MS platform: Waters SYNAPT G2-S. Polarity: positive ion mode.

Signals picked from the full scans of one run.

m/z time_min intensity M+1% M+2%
533.316 10.25 5.3e2 - -
724.611 10.25 4.5e2 - -
696.572 10.25 3.7e2 - -
729.562 10.25 3.6e2 - -
820.626 10.25 3.4e2 - -
677.510 10.25 3.2e2 - -
351.255 10.25 3.0e2 - -
594.421 10.25 3.0e2 - -
250.178 10.25 2.9e2 - -
682.513 10.26 7.7e2 - -
556.442 10.26 4.7e2 - -
733.512 10.26 4.5e2 - -
578.341 10.26 4.2e2 - -
761.565 10.26 4.2e2 75 -
694.550 10.26 3.4e2 - -
428.374 10.26 3.3e2 - -
273.168 10.26 3.3e2 - -
356.286 10.26 3.3e2 - -
218.157 10.26 3.1e2 - -
686.560 10.26 3.0e2 - -
999.763 10.26 2.9e2 - -
614.474 10.26 2.8e2 - -
703.444 10.26 2.7e2 - -
956.750 10.26 2.7e2 - -
505.184 10.28 9.0e2 - -
312.326 10.28 8.9e2 - -
701.531 10.28 6.0e2 - -
354.286 10.28 5.4e2 - -
594.370 10.28 4.9e2 - -
163.098 10.28 3.2e2 - -
148.088 10.28 3.2e2 - -
734.552 10.28 2.5e2 - -
622.452 10.28 2.1e2 - -
733.531 10.30 5.4e2 - -
781.586 10.30 3.8e2 - -
550.431 10.30 3.6e2 - -
677.516 10.30 3.2e2 - -
760.228 10.30 3.1e2 - -
815.619 10.30 2.8e2 - -
688.523 10.30 2.7e2 - -
821.566 10.30 2.6e2 - -
736.550 10.30 2.2e2 - -
524.343 10.30 2.1e2 - -
952.810 10.31 4.1e2 - -
187.145 10.31 3.2e2 - -
813.598 10.31 3.1e2 - -
785.574 10.31 3.1e2 - -
771.548 10.31 3.0e2 - -
439.425 10.33 6.1e2 - -
815.582 10.33 4.7e2 - -
744.549 10.33 4.1e2 - -
931.750 10.33 3.9e2 - -
686.552 10.33 3.7e2 - -
146.981 10.33 3.6e2 - -
517.430 10.33 3.6e2 - -
882.762 10.33 3.5e2 - -
181.116 10.33 3.4e2 - -
381.110 10.33 3.1e2 - -
435.201 10.33 2.9e2 - -
520.412 10.33 2.7e2 - -
504.437 10.33 2.5e2 - -
233.079 10.33 2.1e2 - -
639.492 10.33 2.0e2 - -
419.316 10.35 1.1e3 36 -
523.340 10.35 7.9e2 - -
507.366 10.35 7.8e2 - -
665.389 10.35 6.7e2 - -
826.624 10.35 6.7e2 - -
973.742 10.35 6.1e2 43 -
275.165 10.35 5.8e2 - -
726.625 10.35 5.3e2 - -
876.583 10.35 3.3e2 - -
585.427 10.37 4.7e2 - -
790.603 10.37 3.7e2 - -
702.538 10.37 3.5e2 - -
171.120 10.37 3.4e2 - -
922.772 10.37 2.9e2 - -
305.304 10.37 2.5e2 - -
172.095 10.37 2.2e2 - -
831.572 10.38 3.3e2 - -
760.220 10.38 2.9e2 - -
790.581 10.38 2.8e2 - -
293.174 10.38 2.6e2 - -
678.481 10.38 2.4e2 - -
594.455 10.40 6.0e2 - -
425.325 10.40 5.7e2 - -
771.563 10.40 5.2e2 - -
717.511 10.40 5.0e2 43 -
875.584 10.40 4.3e2 - -
728.601 10.40 4.2e2 - -
337.106 10.40 3.7e2 - -
820.563 10.40 3.2e2 - -
722.554 10.40 3.0e2 - -
179.064 10.40 3.0e2 - -
758.229 10.40 2.5e2 - -
561.355 10.40 2.5e2 - -
814.579 10.42 1.2e3 - -
864.680 10.42 4.4e2 - -
649.410 10.42 4.4e2 - -
784.588 10.42 3.9e2 - -
